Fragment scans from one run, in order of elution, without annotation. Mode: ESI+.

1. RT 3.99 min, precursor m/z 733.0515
intense [>40%] at m/z 130.9759,148.9876,377.0094,622.0300,644.0093.
moderate [10-40%] at m/z 166.9991,168.9947,386.0125,602.0165,623.0388,645.0257.
faint [<10%] at m/z 115.0069,127.0590,129.0747,150.9797,155.0571,286.1257,397.0255.

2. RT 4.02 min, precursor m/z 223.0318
intense [>40%] at m/z 190.9803,207.0124,208.9928.
moderate [10-40%] at m/z 209.9931.
faint [<10%] at m/z 73.0113,112.9628,130.9745,132.9870,148.9882,151.0006,154.9925,169.0119,191.9794,192.9774,196.9579,208.0131,210.9914,214.9677.

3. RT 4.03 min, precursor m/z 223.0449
intense [>40%] at m/z 190.9807,207.0130,208.9925.
moderate [10-40%] at m/z 210.9911.
faint [<10%] at m/z 73.0117,132.9870,151.0009,169.0128,191.9819,192.9782,194.9769,196.9552,208.0149,209.9934,214.9663.

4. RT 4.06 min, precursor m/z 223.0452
intense [>40%] at m/z 190.9815,207.0131,208.9936.
moderate [10-40%] at m/z 209.9925.
faint [<10%] at m/z 73.0121,130.9751,150.9987,164.9618,169.0125,189.0027,191.9803,192.9780,196.9563,208.0161,210.9911,214.9657.

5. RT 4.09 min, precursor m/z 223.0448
intense [>40%] at m/z 190.9806,207.0135,208.9931.
moderate [10-40%] at m/z 169.0141,209.9922,210.9898.
faint [<10%] at m/z 73.0118,91.0253,98.9457,130.9751,151.0005,178.9448,189.0022,191.9815,192.9791,196.9544,208.0163,214.9677.

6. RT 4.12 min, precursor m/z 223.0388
intense [>40%] at m/z 190.9805,207.0127,208.9934.
moderate [10-40%] at m/z 112.9628,130.9753,148.9876,150.9984,195.0839,209.9935.
faint [<10%] at m/z 73.0110,98.9453,109.0363,136.9823,169.0132,177.0674,189.0064,191.9791,208.0175.

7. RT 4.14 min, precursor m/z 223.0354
intense [>40%] at m/z 190.9803,207.0133,208.9928.
moderate [10-40%] at m/z 98.9444,130.9761,148.9866,167.0017,169.0115,191.9821,195.0812,208.0175,209.9963,210.1058,210.9931.
faint [<10%] at m/z 149.0741,177.0685.

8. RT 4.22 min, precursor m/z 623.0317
intense [>40%] at m/z 477.9854,540.0039,623.0314.
moderate [10-40%] at m/z 331.9435,351.9512,393.9630,413.9708,415.9664,455.9825,475.9897,558.0155.
faint [<10%] at m/z 269.9221,287.9359,289.9303,290.9149,353.9464,457.9789,541.0049.

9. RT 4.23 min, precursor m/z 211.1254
intense [>40%] at m/z 70.0302,98.0290,114.0623,138.1018,154.0496,183.1268,211.1250.
moderate [10-40%] at m/z 72.0091,86.0644,110.0300,111.9995,127.0585,130.9739,155.1318,166.0984,194.0969.
faint [<10%] at m/z 113.0391,167.1312.

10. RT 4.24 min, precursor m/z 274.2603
intense [>40%] at m/z 274.2594.
moderate [10-40%] at m/z 256.2502.
faint [<10%] at m/z 70.0307,88.0444,102.0618,106.0551,130.9755,191.0635,218.0917,230.2318,233.1133,235.1544,257.2476.

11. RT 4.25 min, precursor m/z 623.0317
intense [>40%] at m/z 540.0036,623.0317.
moderate [10-40%] at m/z 331.9437,393.9630,413.9706,415.9665,455.9822,475.9897,477.9856,558.0149.
faint [<10%] at m/z 269.9238,287.9346,289.9295,290.9145,351.9502,373.9554,457.9782,541.0057.

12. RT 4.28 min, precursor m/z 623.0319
intense [>40%] at m/z 477.9849,540.0037,623.0314.
moderate [10-40%] at m/z 331.9435,393.9640,413.9708,415.9662,455.9832,475.9898,558.0150.
faint [<10%] at m/z 269.9225,289.9310,291.9257,351.9519,353.9454,457.9783,478.9836,541.0052.

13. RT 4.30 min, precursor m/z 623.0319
intense [>40%] at m/z 540.0034,623.0320.
moderate [10-40%] at m/z 331.9438,393.9626,413.9703,415.9660,455.9823,475.9890,477.9854,558.0154.
faint [<10%] at m/z 289.9308,291.9264,329.9470,351.9511,353.9470,373.9554,457.9786,541.0071.

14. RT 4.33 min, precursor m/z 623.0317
intense [>40%] at m/z 540.0037,623.0317.
moderate [10-40%] at m/z 331.9426,351.9515,393.9629,413.9697,415.9657,455.9825,475.9891,477.9848,558.0148.
faint [<10%] at m/z 269.9231,287.9351,289.9299,333.9396,353.9460,457.9779,541.0056.

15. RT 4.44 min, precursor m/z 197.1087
intense [>40%] at m/z 70.0303,98.0294,124.0841,154.0506.
moderate [10-40%] at m/z 72.0451,100.0441,111.9969,141.1133,153.0400,169.1100,197.1082.
faint [<10%] at m/z 98.9447,99.0319,130.9742,137.0447,149.0841,151.0988,195.0894.

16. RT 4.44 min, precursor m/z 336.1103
intense [>40%] at m/z 336.1103.
moderate [10-40%] at m/z 130.9751,308.0742.
faint [<10%] at m/z 148.9855,166.9984,207.0752,309.0810.

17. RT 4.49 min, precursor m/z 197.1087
intense [>40%] at m/z 70.0299,98.0283,124.0843,154.0493.
moderate [10-40%] at m/z 72.0457,98.9443,100.0445,141.1140,153.0414,169.1114,180.0803,197.1082.
faint [<10%] at m/z 99.0328,116.9597,136.9958,137.0473,150.9456,152.0816.

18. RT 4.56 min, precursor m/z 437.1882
intense [>40%] at m/z 437.1887.
moderate [10-40%] at m/z 130.9761.
faint [<10%] at m/z 70.0307,110.0404,148.9874,211.1206,303.1061.

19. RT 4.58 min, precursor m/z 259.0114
intense [>40%] at m/z 130.9749,148.9881.
moderate [10-40%] at m/z 166.9556,167.0012.
faint [<10%] at m/z 98.9446,100.9596,116.9582,134.9703,168.9512,184.9680,186.9634,223.0295.

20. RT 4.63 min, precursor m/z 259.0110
intense [>40%] at m/z 130.9749,148.9870,167.0000.
moderate [10-40%] at m/z 98.9454,112.9631,166.9539.
faint [<10%] at m/z 100.9623,184.9660.

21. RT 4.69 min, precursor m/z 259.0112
intense [>40%] at m/z 130.9747,148.9869.
moderate [10-40%] at m/z 98.9435,166.9983.
faint [<10%] at m/z 86.9428,112.9616,116.9569,131.9820,136.9895,166.9559,186.9630,197.1085.

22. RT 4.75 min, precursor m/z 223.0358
intense [>40%] at m/z 190.9806,207.0135,208.9933.
moderate [10-40%] at m/z 148.9877,169.0133,209.9922.
faint [<10%] at m/z 130.9749,132.9854,148.9689,151.0007,164.9642,180.9623,191.9833,192.9793,196.9557,208.0144,210.9892,214.9677.

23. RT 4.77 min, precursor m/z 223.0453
intense [>40%] at m/z 190.9806,207.0135,208.9925.
moderate [10-40%] at m/z 169.0128,209.9942.
faint [<10%] at m/z 73.0118,132.9872,151.0009,189.0010,191.9816,192.9800,194.9745,196.9567,208.0144,210.9908,214.9682.

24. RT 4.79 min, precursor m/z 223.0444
intense [>40%] at m/z 190.9809,207.0129,208.9931.
moderate [10-40%] at m/z 150.9996,169.0116,209.9960.
faint [<10%] at m/z 74.9913,92.9889,130.9735,149.0206,170.9935,191.9803,192.9763,196.9557,198.9724,206.9641,208.0138,210.9895.

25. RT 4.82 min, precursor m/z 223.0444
intense [>40%] at m/z 190.9799,207.0141,208.9929.
moderate [10-40%] at m/z 73.0127,132.9872,150.9986,169.0131,210.9908.
faint [<10%] at m/z 91.0242,130.9743,152.9811,180.9581,192.9800,195.0171,196.9578,198.9521,209.9948,214.9676.

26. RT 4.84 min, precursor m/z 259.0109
intense [>40%] at m/z 130.9746,148.9877.
moderate [10-40%] at m/z 98.9433,112.9619,167.0012.
faint [<10%] at m/z 166.9544,169.1109,185.0133,202.9775.

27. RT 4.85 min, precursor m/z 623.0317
intense [>40%] at m/z 540.0038,623.0315.
moderate [10-40%] at m/z 331.9429,351.9510,393.9633,413.9702,415.9667,455.9825,475.9895,477.9848,558.0149.
faint [<10%] at m/z 125.9646,269.9232,287.9343,289.9303,290.9146,457.9783,541.0057.

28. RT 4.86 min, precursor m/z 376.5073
intense [>40%] at m/z 130.9746,148.9886,223.0308,320.2450.
moderate [10-40%] at m/z 166.9989.
faint [<10%] at m/z 112.9568,211.1279,315.1362,318.2243,333.1505.

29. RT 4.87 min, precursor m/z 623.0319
intense [>40%] at m/z 477.9852,540.0035,623.0318.
moderate [10-40%] at m/z 331.9437,393.9639,413.9706,415.9658,455.9837,475.9895,541.0078,558.0151.
faint [<10%] at m/z 269.9235,289.9306,290.9156,351.9518,353.9444,373.9562,457.9784.

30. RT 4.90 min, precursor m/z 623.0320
intense [>40%] at m/z 540.0038,623.0311.
moderate [10-40%] at m/z 331.9430,393.9631,413.9702,415.9654,455.9836,475.9897,477.9849,558.0148.
faint [<10%] at m/z 269.9233,289.9303,290.9154,351.9501,353.9458,373.9560,457.9778,541.0055.

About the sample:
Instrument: impact HD
Run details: run type: pooled QC
Title: Human Skin Microbiome Isolates
MassIVE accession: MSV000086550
